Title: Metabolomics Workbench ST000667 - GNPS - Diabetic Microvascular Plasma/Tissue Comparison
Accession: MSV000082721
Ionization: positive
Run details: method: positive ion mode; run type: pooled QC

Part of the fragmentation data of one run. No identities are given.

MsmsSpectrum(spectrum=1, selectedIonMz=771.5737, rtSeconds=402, mass=[184.0729, 185.0755, 577.5118, 599.4969, 630.5318, 723.4893, 753.6068, 760.5811, 761.5850, 762.5837, 763.5914, 764.5919], int=[51, 5, 5, 10, 4, 15, 6, 100, 8, 11, 7, 4])

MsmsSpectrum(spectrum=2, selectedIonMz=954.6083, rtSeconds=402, mass=[184.0728, 760.5826, 954.6080], int=[10, 100, 20])

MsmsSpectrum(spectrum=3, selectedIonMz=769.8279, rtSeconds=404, mass=[184.0737, 185.0770, 527.2925, 627.5339, 628.5357, 760.5820, 761.5850], int=[41, 4, 2, 4, 62, 100, 96])

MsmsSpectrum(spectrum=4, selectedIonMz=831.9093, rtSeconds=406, mass=[184.0747, 185.0784, 465.3394, 466.3472, 504.3584, 632.5635, 632.5901, 633.6431, 646.5615, 646.5915, 651.6550, 669.6588, 718.5486, 772.4845, 773.5283, 773.5930, 773.6233, 786.5996, 786.6375, 787.6092, 806.6047, 810.5967, 811.6011, 811.6404, 811.6606, 812.6323, 813.6880, 814.6814], int=[100, 4, 3, 4, 5, 7, 2, 10, 10, 12, 4, 10, 2, 9, 13, 6, 4, 60, 7, 2, 3, 99, 96, 10, 3, 3, 4, 7])

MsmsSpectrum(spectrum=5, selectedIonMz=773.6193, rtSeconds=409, mass=[164.0086, 184.0730, 311.2658, 312.2627, 313.2735, 314.2769, 337.2755, 338.2770, 339.2842, 340.2967, 355.0787, 575.5041, 576.5081, 577.5199, 578.5305, 592.5586, 594.5219, 604.5421, 627.5274, 632.5128, 718.5212, 718.5524, 719.5443, 728.6059, 730.4880, 755.6199, 756.5604, 760.5835], int=[7, 13, 7, 4, 41, 27, 37, 24, 12, 8, 5, 21, 100, 27, 7, 7, 17, 5, 19, 15, 12, 7, 18, 5, 35, 36, 6, 8])

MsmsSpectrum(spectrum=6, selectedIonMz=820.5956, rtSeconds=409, mass=[170.0586, 184.0736, 185.0766, 651.5309, 761.5794, 762.5875, 808.5657, 810.5797, 810.6034, 811.6013, 812.6094, 820.6050], int=[2, 14, 1, 51, 3, 19, 2, 1, 4, 7, 9, 100])

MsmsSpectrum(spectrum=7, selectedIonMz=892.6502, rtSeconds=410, mass=[184.0723, 264.2692, 589.5480, 630.6136, 632.6190, 707.5972, 792.6552, 793.6680, 794.6711, 810.6902, 812.6815, 834.5962], int=[9, 2, 4, 3, 3, 7, 6, 2, 19, 2, 5, 100])

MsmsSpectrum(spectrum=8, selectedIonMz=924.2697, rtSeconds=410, mass=[207.0322, 221.0843, 223.0635, 266.9979, 281.0508, 285.0105, 297.0825, 299.0618, 341.0188, 355.0695, 359.0269, 371.1005, 415.0340, 429.0876, 445.1176, 463.1293, 503.1075, 519.1371, 577.1230, 593.1549, 651.1440, 889.2253, 924.2635], int=[1, 2, 3, 4, 9, 1, 4, 3, 13, 46, 3, 42, 2, 35, 26, 1, 6, 6, 1, 1, 2, 21, 100])

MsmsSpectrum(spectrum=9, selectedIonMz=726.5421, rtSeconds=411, mass=[135.1177, 247.2420, 265.2527, 290.2848, 303.2684, 308.2955, 337.2742, 339.2891, 388.2608, 390.2764, 460.2799, 462.2973, 585.5226, 708.5295, 724.2065, 726.5388], int=[2, 2, 4, 4, 3, 4, 38, 100, 80, 19, 3, 17, 68, 8, 3, 69])

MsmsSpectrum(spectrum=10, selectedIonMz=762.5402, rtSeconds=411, mass=[184.0732, 185.0769, 186.0778, 223.0641, 224.0638, 267.0007, 268.9977, 281.0508, 282.0524, 283.0506, 297.0815, 299.0684, 339.2894, 343.0178, 355.0687, 356.0710, 357.0677, 371.1003, 372.1023, 373.0996, 378.2762, 385.2729, 429.0893, 430.0900, 431.0874, 445.1221, 447.1160, 621.5222], int=[70, 19, 7, 19, 6, 19, 12, 24, 11, 13, 8, 13, 8, 9, 90, 53, 89, 96, 56, 100, 30, 76, 15, 12, 26, 7, 15, 17])

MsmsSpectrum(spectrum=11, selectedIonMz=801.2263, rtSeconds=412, mass=[59.0636, 184.0736, 318.3143, 339.2849, 385.2609, 416.2974, 651.5286, 652.5393, 774.5865, 774.6198, 786.5927, 787.6031, 792.5610, 792.5994, 801.2279], int=[26, 17, 3, 7, 14, 14, 85, 3, 23, 12, 24, 26, 75, 3, 100])

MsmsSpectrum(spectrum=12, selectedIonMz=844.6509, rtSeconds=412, mass=[184.0740, 786.5975, 844.6486], int=[12, 100, 15])

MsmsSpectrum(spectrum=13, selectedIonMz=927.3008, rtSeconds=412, mass=[282.0545, 341.0157, 342.0145, 343.0185, 355.0693, 356.0684, 357.0681, 358.0702, 371.1011, 372.1009, 373.1005, 374.1022, 429.0919, 430.0898, 431.0896, 432.0888, 445.1196, 446.1165, 447.1183, 448.1158, 654.1476, 786.6034, 792.6752, 794.6772, 812.6830, 892.2311, 892.6367, 893.6505], int=[19, 22, 17, 17, 57, 59, 59, 24, 58, 46, 42, 29, 34, 46, 41, 26, 25, 30, 37, 14, 16, 20, 23, 78, 28, 100, 53, 18])

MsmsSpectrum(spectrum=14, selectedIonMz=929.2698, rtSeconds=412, mass=[281.0562, 299.0930, 300.1043, 341.0136, 342.0173, 355.0695, 356.0641, 356.0767, 357.0673, 358.0688, 371.0952, 372.1002, 373.0974, 374.1008, 375.0908, 430.0990, 431.0860, 432.0761, 434.0837, 446.1099, 447.1128, 448.1224, 449.1245, 450.1064, 794.6752, 894.2254, 894.6657, 929.2629], int=[6, 4, 4, 8, 4, 7, 3, 3, 9, 3, 5, 9, 10, 9, 7, 3, 9, 4, 3, 5, 10, 8, 4, 4, 5, 13, 3, 100])

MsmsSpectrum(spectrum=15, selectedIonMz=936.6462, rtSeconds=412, mass=[184.0726, 313.2729, 313.3045, 339.2903, 341.3156, 415.0339, 577.5142, 595.5308, 651.5358, 757.5786, 919.4998, 919.5349, 919.6561, 933.6505, 936.6432], int=[12, 9, 1, 10, 1, 1, 22, 12, 1, 2, 8, 2, 3, 1, 100])

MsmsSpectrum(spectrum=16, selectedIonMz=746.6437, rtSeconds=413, mass=[184.0741, 566.5502, 584.5593, 603.5341, 604.5355, 605.5416, 711.5973, 729.5994], int=[11, 23, 31, 8, 16, 100, 3, 2])

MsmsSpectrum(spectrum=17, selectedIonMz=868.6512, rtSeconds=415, mass=[184.0739, 683.5956, 810.5991, 868.6411], int=[12, 20, 100, 24])

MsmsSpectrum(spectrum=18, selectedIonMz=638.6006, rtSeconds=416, mass=[223.0533, 279.1162, 283.2653, 297.1407, 311.2919, 335.1816, 453.1212, 509.1862, 565.2440, 621.3078, 638.6041], int=[5, 4, 13, 3, 14, 4, 6, 20, 18, 100, 85])

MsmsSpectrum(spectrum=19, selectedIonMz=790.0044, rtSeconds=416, mass=[125.0002, 184.0735, 185.0763, 186.0764, 187.0798, 339.2956, 510.3387, 574.5380, 592.5630, 603.5321, 604.5402, 605.5511, 610.5762, 652.5282, 754.6161, 772.6249, 772.6770, 774.5941, 774.6251, 775.5992, 786.5919, 787.0624, 787.5921, 787.6166], int=[5, 100, 33, 17, 4, 8, 9, 4, 46, 10, 20, 35, 79, 6, 18, 60, 7, 29, 5, 17, 12, 3, 5, 7])

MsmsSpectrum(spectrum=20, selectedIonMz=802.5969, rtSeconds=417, mass=[184.0732, 603.5347, 744.5886], int=[17, 11, 100])

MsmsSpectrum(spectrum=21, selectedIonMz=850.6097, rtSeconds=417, mass=[184.0750, 184.7825, 185.0745, 267.0000, 297.0719, 299.0664, 355.0722, 371.1028, 429.0865, 627.5291, 651.5366, 651.5822, 790.4487, 790.5201, 792.5593, 792.6137, 792.6623, 850.6143], int=[8, 1, 2, 1, 1, 1, 7, 1, 2, 2, 28, 1, 3, 2, 35, 7, 1, 100])

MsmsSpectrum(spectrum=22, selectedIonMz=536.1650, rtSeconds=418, mass=[73.0482, 147.0658, 149.0439, 207.0317, 221.0837, 223.0644, 265.0186, 281.0505, 297.0850, 299.0607, 326.9652, 341.0184, 344.9758, 359.0272, 415.0362, 503.1054, 519.1352, 536.1652], int=[4, 13, 9, 2, 8, 4, 5, 100, 2, 23, 21, 14, 3, 3, 31, 34, 26, 66])

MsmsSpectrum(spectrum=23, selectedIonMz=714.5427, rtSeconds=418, mass=[265.2518, 278.2831, 291.2662, 325.2733, 339.2892, 376.2610, 390.2759, 448.2832, 462.2974, 573.5214, 696.5308, 714.5394], int=[1, 2, 2, 31, 72, 36, 16, 2, 5, 32, 4, 100])

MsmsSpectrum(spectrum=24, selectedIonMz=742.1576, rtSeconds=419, mass=[184.0716, 250.2518, 264.2682, 278.2826, 362.2813, 561.5359, 600.5175, 627.5285], int=[36, 11, 7, 4, 13, 63, 27, 100])

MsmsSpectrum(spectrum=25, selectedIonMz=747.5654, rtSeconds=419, mass=[124.9998, 184.0732, 185.0760, 568.5634, 604.5354, 605.5365, 606.5420, 745.2024], int=[4, 100, 27, 2, 7, 8, 26, 5])

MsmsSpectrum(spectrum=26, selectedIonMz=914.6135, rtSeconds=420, mass=[184.0746, 627.5280, 633.5845, 633.6005, 677.5460, 677.5761, 720.5848, 834.6504, 896.6279, 914.6193], int=[20, 4, 3, 3, 3, 5, 100, 6, 5, 54])

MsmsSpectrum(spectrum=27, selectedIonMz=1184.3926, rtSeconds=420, mass=[289.1486, 614.3231, 832.0295, 888.0782, 937.1019, 937.6016, 938.1102, 993.6564, 994.1489, 994.6583, 1050.6871, 1051.1903, 1051.6942, 1088.0063, 1088.3362, 1120.7006, 1121.0282, 1121.3622, 1124.7296, 1140.0348, 1140.3553, 1161.6381, 1173.7622, 1174.2609, 1174.7567, 1178.3798, 1178.7090, 1184.3867], int=[9, 4, 4, 5, 5, 5, 5, 3, 5, 5, 8, 5, 4, 8, 6, 6, 30, 32, 6, 7, 4, 4, 6, 8, 6, 7, 9, 100])

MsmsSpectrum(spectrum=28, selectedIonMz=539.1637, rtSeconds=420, mass=[147.0651, 148.0656, 149.0413, 150.0443, 221.0839, 222.0865, 223.0770, 281.0502, 282.0499, 283.0498, 284.0479, 299.0642, 300.0631, 301.0590, 302.0557, 326.9683, 327.9622, 328.9637, 329.9614, 341.0154, 342.0204, 343.0159, 344.0157, 417.0346, 418.0321, 506.1056, 522.1352, 539.1625], int=[7, 3, 4, 3, 5, 4, 6, 19, 26, 34, 30, 4, 5, 6, 5, 3, 4, 8, 9, 3, 3, 6, 6, 8, 22, 29, 28, 100])

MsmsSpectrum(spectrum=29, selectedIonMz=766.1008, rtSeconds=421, mass=[184.0724, 185.0746, 204.0434, 378.2726, 379.2905, 387.2739, 387.2892, 388.2890, 490.3645, 511.3117, 603.5394, 604.5311, 605.5267, 624.4941, 624.5405, 625.5034, 627.5086, 627.5306, 628.5361, 629.5347, 723.4969, 744.5558, 745.5229, 745.5627, 745.5931, 746.5541, 746.5881, 746.6228], int=[74, 14, 7, 13, 25, 9, 56, 67, 19, 12, 100, 87, 32, 10, 36, 10, 16, 62, 88, 26, 14, 54, 14, 23, 7, 11, 35, 28])

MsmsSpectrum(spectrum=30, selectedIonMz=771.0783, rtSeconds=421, mass=[184.0730, 341.3049, 342.3071, 343.3103, 627.5306, 628.5358, 629.5389], int=[48, 5, 6, 4, 11, 14, 100])
